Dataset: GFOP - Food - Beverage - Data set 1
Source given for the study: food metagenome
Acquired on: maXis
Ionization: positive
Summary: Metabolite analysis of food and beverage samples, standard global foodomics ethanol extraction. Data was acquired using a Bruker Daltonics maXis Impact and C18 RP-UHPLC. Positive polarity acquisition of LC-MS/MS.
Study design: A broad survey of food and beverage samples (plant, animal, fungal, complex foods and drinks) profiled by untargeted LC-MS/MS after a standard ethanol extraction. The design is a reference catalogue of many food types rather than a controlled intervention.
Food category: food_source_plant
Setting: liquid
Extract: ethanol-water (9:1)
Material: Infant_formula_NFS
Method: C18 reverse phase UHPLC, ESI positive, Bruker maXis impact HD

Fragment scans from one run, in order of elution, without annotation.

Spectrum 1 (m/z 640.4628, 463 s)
89.0595 9
133.0848 13
177.1123 12
253.2159 100
254.2226 16
337.1051 5
339.2151 4
342.1648 4
357.2285 4
459.2780 7

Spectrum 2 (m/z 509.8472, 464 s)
89.0615 9
133.0864 19
142.0594 3
177.1116 9
253.2158 54
254.2180 9
327.2020 8
507.2419 3
507.3293 100
508.3332 41

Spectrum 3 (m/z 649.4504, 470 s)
133.0851 6
184.0734 3
226.1396 2
244.1518 4
261.2224 3
305.2495 3
471.2465 2
508.3965 7
509.4017 2
649.4503 100

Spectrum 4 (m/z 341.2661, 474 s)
85.0111 3
283.2629 100
284.2664 22
285.2726 3
341.2671 62

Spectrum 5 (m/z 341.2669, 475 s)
127.0406 3
283.2623 100
284.2688 24
341.2692 12

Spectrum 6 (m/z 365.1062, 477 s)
309.2788 64
310.2784 7
365.1052 100

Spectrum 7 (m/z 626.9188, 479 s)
89.0622 16
133.0851 23
166.0904 8
177.1128 26
221.1380 8
541.0125 11
587.3319 10
623.0297 29
624.0335 100
625.0423 19

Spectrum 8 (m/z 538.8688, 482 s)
89.0600 67
133.0856 100
144.0780 37
166.0891 15
177.1136 75
195.0880 26
221.1396 19
289.1603 30
333.1893 37
365.1089 24

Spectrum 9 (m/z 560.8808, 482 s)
89.0601 53
133.0853 100
144.0776 39
177.1120 80
283.2607 38
333.1938 26
365.1050 46

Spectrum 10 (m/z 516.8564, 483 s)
89.0587 40
90.0631 15
124.0798 16
133.0864 100
134.0900 10
144.0755 16
166.0885 12
177.1127 46
333.1901 18
375.2001 10

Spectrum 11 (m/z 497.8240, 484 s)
89.0601 11
133.0855 20
144.0768 6
166.0921 7
177.1146 7
333.1880 9
377.2137 5
494.5652 11
495.5706 18
497.8209 100

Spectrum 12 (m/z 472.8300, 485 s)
89.0599 65
102.0662 15
133.0871 100
144.0773 34
166.0883 15
177.1117 44
221.1419 20
289.1662 15
333.1866 33
377.2209 22

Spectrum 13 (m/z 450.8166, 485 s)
89.0607 58
133.0862 100
144.0775 30
166.0918 24
177.1115 78
221.1399 26
289.1654 22
333.1827 31
375.2028 19
377.2179 30

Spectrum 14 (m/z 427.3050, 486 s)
89.0613 1
133.0864 2
365.1033 3
393.2115 2
427.3049 100

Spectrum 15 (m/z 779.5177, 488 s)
255.2336 8
256.2377 6
257.2372 1
305.2505 2
309.2810 2
337.2084 2
365.1072 12
366.1115 2
423.0631 2
779.5166 100

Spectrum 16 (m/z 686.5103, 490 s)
89.0600 3
133.0865 7
177.1121 3
255.2333 100
256.2365 17
686.5125 3

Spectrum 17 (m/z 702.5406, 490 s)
89.0606 45
133.0855 100
177.1129 80
184.0715 26
309.2853 21
348.2891 44
365.1053 51
685.5140 35
699.4281 32
702.5394 42

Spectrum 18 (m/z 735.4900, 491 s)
133.0862 5
177.1114 5
184.0735 5
255.2352 3
256.2356 4
305.2482 35
306.2528 7
553.3873 5
664.4811 3
735.4896 100

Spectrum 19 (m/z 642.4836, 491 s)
89.0599 3
133.0866 5
177.1127 2
255.2334 100
256.2363 18

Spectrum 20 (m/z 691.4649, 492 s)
109.1034 5
133.0875 17
184.0732 15
244.1504 5
305.2494 100
306.2540 19
309.2814 9
365.1057 8
510.4172 5
691.4664 79

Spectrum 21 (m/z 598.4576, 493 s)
133.0867 5
255.2335 100
256.2370 18
257.2393 2

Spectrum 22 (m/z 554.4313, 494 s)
133.0860 3
255.2337 100
256.2369 15

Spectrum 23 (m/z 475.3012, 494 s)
147.1182 3
251.0486 86
252.0525 13
307.1126 100
308.1147 17
363.1748 81
364.1784 22
419.2378 9
420.2426 3
472.3351 6

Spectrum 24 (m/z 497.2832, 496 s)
255.2351 5
256.2367 6
309.1177 2
385.1514 4
441.2234 22
442.2212 6
494.5736 18
495.5757 11
497.2832 100

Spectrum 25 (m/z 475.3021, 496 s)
147.1174 2
175.0165 2
251.0493 92
252.0514 12
307.1122 100
308.1165 22
363.1753 93
364.1776 20
419.2365 7
472.3370 5

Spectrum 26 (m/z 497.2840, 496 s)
256.2379 2
305.2537 2
364.1807 3
365.1821 5
441.2224 29
442.2268 10
494.5064 2
494.5697 23
495.5750 12
497.2844 100

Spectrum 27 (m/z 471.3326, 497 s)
251.0491 94
252.0505 5
269.0512 3
307.1122 100
308.1144 4
325.1248 2
363.1751 86
364.1719 5
419.2379 9
471.3324 21

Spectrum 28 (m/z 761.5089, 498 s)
133.0864 1
184.0755 2
281.2505 4
282.2541 5
283.2581 2
761.5096 100

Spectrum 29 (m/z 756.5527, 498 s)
89.0606 3
133.0872 7
177.1140 4
281.2502 100
282.2541 20
283.2576 2
325.2760 3
739.5329 2
756.5557 6

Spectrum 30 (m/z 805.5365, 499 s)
184.0740 7
281.2516 10
282.2502 5
309.2834 2
365.1052 3
802.5876 1
805.5372 100

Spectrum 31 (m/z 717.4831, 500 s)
281.2511 4
282.2534 3
283.2577 1
717.4836 100

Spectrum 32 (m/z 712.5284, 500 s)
89.0607 3
133.0869 5
177.1135 3
281.2502 100
282.2536 24
325.2763 2
365.1093 3
367.2504 11
695.4985 2
712.5258 3

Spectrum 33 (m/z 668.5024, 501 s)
133.0870 5
281.2503 100
282.2549 20
283.2581 2
622.0333 3

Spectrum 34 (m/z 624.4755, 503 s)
281.2514 20
282.2539 4
475.9968 2
477.9948 4
540.0127 11
558.0234 4
622.0362 100

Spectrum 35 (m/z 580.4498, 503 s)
133.0871 3
281.2513 100
282.2551 21
283.2575 2

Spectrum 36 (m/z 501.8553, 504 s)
89.0610 52
133.0882 100
144.0805 35
166.0949 25
177.1124 55
203.0555 28
333.1912 40
365.1104 27
499.3580 30
499.4031 22

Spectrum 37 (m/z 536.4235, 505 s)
133.0877 3
195.0900 6
281.2510 100
282.2554 24
283.2562 2
307.2686 3
365.1092 3

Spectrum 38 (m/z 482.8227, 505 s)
89.0620 21
144.0787 15
365.1084 55
377.2138 10
480.5518 52
481.2659 12
482.8219 100

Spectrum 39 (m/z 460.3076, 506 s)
89.0602 15
144.0807 12
177.1125 10
333.1885 12
457.8035 7
458.3620 7
460.3090 100

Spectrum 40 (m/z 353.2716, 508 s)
131.0036 5
149.0111 5
313.2087 5
314.2110 4
331.2202 14
332.2227 7
353.2705 100

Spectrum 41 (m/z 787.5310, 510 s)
133.0882 1
184.0765 6
307.2685 5
308.2712 4
309.2761 2
787.5305 100

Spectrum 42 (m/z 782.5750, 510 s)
89.0612 4
133.0874 10
177.1162 4
184.0750 9
307.2679 100
308.2716 23
309.2766 3
365.1115 4
765.5481 3
782.5719 7

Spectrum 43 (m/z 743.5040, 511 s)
307.2682 3
308.2718 3
309.2752 1
743.5041 100

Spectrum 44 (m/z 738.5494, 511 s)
89.0616 4
133.0884 10
177.1144 3
307.2683 100
308.2721 23
309.2738 3
351.2950 3
379.2880 6
721.5229 3
738.5488 4

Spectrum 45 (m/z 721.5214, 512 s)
89.0620 4
133.0884 7
177.1144 5
184.0769 4
307.2684 100
308.2705 19
365.1098 11
718.4555 5
719.5060 5
721.5182 68

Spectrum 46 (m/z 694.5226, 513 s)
89.0609 3
133.0877 6
177.1143 3
307.2688 100
308.2720 22
309.2773 3
694.5199 3

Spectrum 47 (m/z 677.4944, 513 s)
89.0610 3
133.0876 9
177.1181 3
184.0788 3
307.2687 100
308.2713 23
365.1136 3
674.4349 5
675.4766 5
677.4931 69

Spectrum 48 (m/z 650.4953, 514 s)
89.0617 2
133.0879 5
307.2684 100
308.2717 23
309.2768 2

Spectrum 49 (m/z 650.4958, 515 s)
89.0610 4
95.0872 2
133.0869 6
307.2690 100
308.2726 20
309.2798 3
647.4025 2

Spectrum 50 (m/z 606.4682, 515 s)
89.0616 2
133.0884 4
307.2689 100
308.2730 21
309.2765 2

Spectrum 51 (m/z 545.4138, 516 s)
89.0615 2
107.0901 1
109.1013 1
283.2684 7
284.2754 2
307.2700 40
308.2735 11
309.2813 3
365.1162 1
545.4135 100

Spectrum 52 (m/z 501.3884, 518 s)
283.2674 8
284.2791 2
307.2713 5
308.2731 3
365.1199 2
499.2794 3
499.4068 2
501.3890 100

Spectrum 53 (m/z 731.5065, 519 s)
184.0757 2
255.2366 1
295.2683 3
296.2713 4
297.2754 1
309.2899 1
311.3002 1
365.1140 1
731.5074 100

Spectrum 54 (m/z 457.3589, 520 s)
284.2715 3
307.2701 3
455.3448 23
457.3601 100

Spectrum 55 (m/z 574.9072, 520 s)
89.0615 27
133.0892 100
144.0786 57
166.0904 48
177.1179 67
289.1666 26
309.2831 28
333.1902 30
365.1088 27
377.2173 24

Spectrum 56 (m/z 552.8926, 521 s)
89.0609 98
133.0883 100
144.0791 50
166.0935 63
177.1150 66
188.1074 33
309.2819 33
365.1107 34
377.2182 43
550.6384 36

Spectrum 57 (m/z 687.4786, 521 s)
133.0868 5
145.0521 4
163.0617 4
296.2777 3
309.2842 4
365.1111 6
602.3834 3
625.8916 2
687.4781 100

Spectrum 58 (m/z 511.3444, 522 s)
89.0625 6
133.0900 5
144.0806 4
177.1142 4
221.1395 2
333.1940 2
481.2780 2
508.5958 5
509.5933 3
511.3436 100

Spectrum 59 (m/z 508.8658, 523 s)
89.0607 64
124.0850 16
133.0885 100
144.0790 38
166.0899 20
177.1129 40
221.1401 19
333.1951 20
377.2253 17
419.2380 17

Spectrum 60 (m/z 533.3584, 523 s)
89.0603 8
133.0878 12
144.0752 4
195.0909 6
295.2673 28
296.2649 9
309.2845 42
310.2859 7
365.1091 5
533.3580 100

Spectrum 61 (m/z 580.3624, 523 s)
89.0599 2
133.0847 1
265.2592 1
295.2667 18
296.2727 4
309.2849 30
310.2875 6
365.1117 1
393.2124 1
580.3606 100

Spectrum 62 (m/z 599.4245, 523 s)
89.0611 1
133.0866 2
177.1161 1
295.2690 1
309.2841 19
310.2838 2
365.1096 3
393.2201 1
511.3367 1
599.4231 100

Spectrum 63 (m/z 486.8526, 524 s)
89.0606 39
133.0887 100
144.0774 29
177.1148 82
295.2674 48
333.1879 47
365.1118 24
377.2209 40
419.2377 33
481.2733 28

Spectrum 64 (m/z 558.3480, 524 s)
309.2846 31
310.2879 8
555.3954 100
556.4002 40
558.3473 92

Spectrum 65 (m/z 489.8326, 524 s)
89.0618 8
133.0890 13
144.0809 9
295.2669 14
309.2846 8
323.1076 7
377.2187 6
379.1752 5
437.2398 6
489.8320 100

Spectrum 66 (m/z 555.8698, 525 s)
89.0616 8
99.0453 4
133.0893 8
265.2576 6
309.2841 100
310.2864 24
391.1927 4

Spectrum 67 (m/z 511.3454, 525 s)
89.0605 5
265.2571 7
309.2855 100
310.2896 28
365.1164 5
455.3373 6
508.5860 26
509.5928 22

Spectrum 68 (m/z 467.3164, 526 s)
89.0605 6
133.0890 6
177.1148 4
309.2847 3
333.1902 6
377.2172 3
437.2500 3
464.3065 3
465.3100 3
467.3186 100

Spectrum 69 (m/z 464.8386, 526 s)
89.0607 41
133.0882 87
144.0804 100
177.1200 45
295.2692 61

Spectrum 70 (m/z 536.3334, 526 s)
89.0619 6
121.1057 3
133.0852 7
195.0893 9
309.2188 4
309.2844 100
310.2896 22
311.2837 3
365.1097 7
536.3329 57

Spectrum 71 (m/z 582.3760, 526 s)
121.0991 2
144.0793 2
309.2838 35
310.2873 8
353.3092 2
365.1133 2
393.2153 3
580.3610 8
580.8611 3
582.3754 100

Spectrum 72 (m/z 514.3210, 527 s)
133.0892 9
135.1205 5
265.2601 7
309.2842 90
310.2880 27
365.1187 4
455.3378 21
511.3680 18
512.3755 6
514.3198 100

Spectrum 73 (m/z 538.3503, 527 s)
89.0616 2
195.0918 4
265.2588 2
309.2842 43
310.2863 10
365.1104 3
393.2163 2
437.2457 2
536.3289 2
538.3498 100

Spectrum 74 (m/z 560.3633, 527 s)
133.0893 3
135.1155 2
144.0795 2
177.1178 2
307.2724 3
309.2841 42
310.2851 9
558.3406 2
558.8497 2
560.3629 100

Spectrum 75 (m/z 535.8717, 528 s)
89.0606 5
133.0876 8
135.1215 3
195.0915 5
265.2554 4
309.2846 100
310.2870 26
311.2905 4
365.1127 4
393.2153 3

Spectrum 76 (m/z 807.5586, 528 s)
133.0861 1
184.0771 1
283.2686 4
284.2714 4
285.2699 1
309.2905 1
365.1137 2
455.3412 1
625.5345 1
807.5574 100

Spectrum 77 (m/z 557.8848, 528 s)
89.0621 10
133.0872 12
307.2744 7
309.2838 100
310.2874 22
365.1134 11
555.3973 43

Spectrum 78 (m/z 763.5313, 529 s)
133.0868 1
184.0750 4
185.0800 1
283.2675 3
284.2716 3
285.2740 1
365.1105 2
760.5842 1
763.5312 100

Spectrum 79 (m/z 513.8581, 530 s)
89.0615 5
133.0894 7
149.1351 3
177.1142 8
265.2497 3
309.2830 100
310.2878 28
311.2899 4
353.3112 3
511.3668 3

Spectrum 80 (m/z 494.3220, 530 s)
83.0852 1
89.0619 2
95.0878 1
135.1190 2
265.2591 2
309.2842 30
310.2878 7
311.2925 2
365.1139 2
494.3222 100

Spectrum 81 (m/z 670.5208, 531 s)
133.0874 5
283.2679 100
284.2707 20

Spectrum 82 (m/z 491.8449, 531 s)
309.2837 100
310.2867 32

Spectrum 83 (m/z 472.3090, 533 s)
309.2838 38
472.3044 100

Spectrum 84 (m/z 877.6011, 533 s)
133.0883 1
309.2838 6
310.2875 5
311.2916 1
873.6489 1
874.6507 1
877.6008 100

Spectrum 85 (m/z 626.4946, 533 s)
133.0876 5
184.0770 5
283.2678 100
284.2715 21
541.0143 2
623.0402 22
624.0452 5

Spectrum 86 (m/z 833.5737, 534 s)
133.0879 1
309.2840 4
310.2874 5
311.2905 1
830.6258 1
833.5742 100

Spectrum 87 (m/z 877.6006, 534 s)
89.0606 1
133.0868 1
177.1120 1
309.2840 8
310.2874 5
311.2919 1
365.1096 1
873.6500 1
874.6476 1
877.6004 100

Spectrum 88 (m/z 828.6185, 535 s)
89.0613 3
133.0877 9
177.1151 5
309.2840 100
310.2874 21
311.2913 3
353.3115 3
811.5928 3
828.6188 10

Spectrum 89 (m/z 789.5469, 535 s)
184.0766 1
309.2841 4
310.2874 4
311.2909 1
789.5471 100

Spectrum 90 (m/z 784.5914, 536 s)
89.0612 3
133.0878 7
177.1151 4
309.2840 100
310.2872 22
311.2907 3
353.3110 3
767.5638 4
784.5909 8

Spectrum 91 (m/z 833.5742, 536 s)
133.0895 1
177.1145 1
184.0760 1
309.2840 6
310.2864 6
311.2888 2
365.1132 1
830.5486 1
833.5737 100

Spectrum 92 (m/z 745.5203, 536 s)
309.2839 2
310.2873 2
311.2902 1
745.5200 100

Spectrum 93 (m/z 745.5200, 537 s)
309.2845 2
310.2876 2
311.2903 1
745.5206 100

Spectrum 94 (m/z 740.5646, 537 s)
89.0615 2
133.0878 6
177.1151 3
309.2843 100
310.2877 22
311.2900 3
353.3107 2
723.5359 3
740.5647 5

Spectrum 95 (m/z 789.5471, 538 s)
184.0759 51
185.0805 4
309.2819 5
310.2857 5
365.1101 2
605.5598 2
701.4915 3
786.6179 5
787.6146 2
789.5464 100

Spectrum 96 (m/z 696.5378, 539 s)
133.0880 5
177.1153 2
309.2842 100
310.2878 22
311.2906 2
679.5116 2
696.5385 2

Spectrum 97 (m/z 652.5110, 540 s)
133.0879 4
309.2844 100
310.2877 22
311.2904 2

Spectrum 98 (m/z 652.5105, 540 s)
133.0877 4
309.2840 100
310.2872 22
311.2909 3

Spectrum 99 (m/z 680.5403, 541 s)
89.0616 3
133.0881 3
309.2838 100
310.2874 24
311.2878 3
613.4395 3
680.5407 11

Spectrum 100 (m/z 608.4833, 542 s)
133.0880 3
309.2841 100
310.2874 22
311.2903 2

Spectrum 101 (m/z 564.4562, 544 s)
309.2838 100
310.2872 23

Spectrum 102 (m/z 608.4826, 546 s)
133.0873 4
309.2838 100
310.2875 23
311.2882 3

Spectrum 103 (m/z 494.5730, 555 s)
242.2864 2
270.3185 2
311.3059 1
494.5739 100

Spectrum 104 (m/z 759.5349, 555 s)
184.0760 60
185.0785 3
324.2997 2
365.1083 6
759.5355 100

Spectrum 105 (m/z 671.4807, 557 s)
184.0773 6
283.2644 1
325.3094 2
365.1078 3
575.5096 5
671.4804 100

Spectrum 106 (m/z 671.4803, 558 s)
184.0758 5
324.2970 2
365.1090 8
389.2584 2
575.5126 4
576.5143 2
671.4795 100

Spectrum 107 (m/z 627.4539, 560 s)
365.1107 9
542.0201 4
623.9818 4
624.0435 40
625.0445 6
627.4510 100

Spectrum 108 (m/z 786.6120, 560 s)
184.0763 100
185.0785 5
309.2812 2
311.3015 4
365.1116 3
786.6153 10

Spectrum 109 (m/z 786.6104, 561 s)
184.0755 100
185.0766 4
311.2982 3
365.1107 5
605.5593 4
786.6173 9

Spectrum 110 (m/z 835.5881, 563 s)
184.0775 2
311.2957 3
312.3016 3
365.1141 3
833.5660 1
835.5883 100

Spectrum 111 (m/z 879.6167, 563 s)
184.0764 12
312.3032 6
365.1088 18
366.1137 4
879.6111 100

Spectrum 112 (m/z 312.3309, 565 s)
71.0508 1
88.0768 11
310.3143 6
312.3304 100

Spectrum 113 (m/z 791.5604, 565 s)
184.0770 16
185.0814 1
311.2979 2
312.3018 3
313.3046 1
365.1118 2
605.5608 3
606.5632 1
788.6171 1
791.5601 100

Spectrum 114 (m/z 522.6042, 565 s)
365.1081 15
381.3329 8
520.5854 9
522.6041 100

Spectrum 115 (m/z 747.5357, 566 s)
184.0775 2
195.0054 1
311.3003 1
312.3028 2
365.1109 1
577.5269 2
578.5395 1
745.5241 1
747.5344 100

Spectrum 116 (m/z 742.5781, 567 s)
89.0609 3
133.0868 8
177.1148 3
309.2829 3
311.2997 100
312.3028 24
313.3069 2
365.1111 6
725.5560 3
742.5723 5

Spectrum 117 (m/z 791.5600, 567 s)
184.0760 100
185.0782 8
365.1074 6
603.5402 4
605.5560 15
606.5626 5
788.5367 5
788.6180 5
789.5275 4
791.5603 36

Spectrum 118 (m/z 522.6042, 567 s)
270.3103 5
365.1159 16
381.3355 5
520.5933 10
522.6053 100
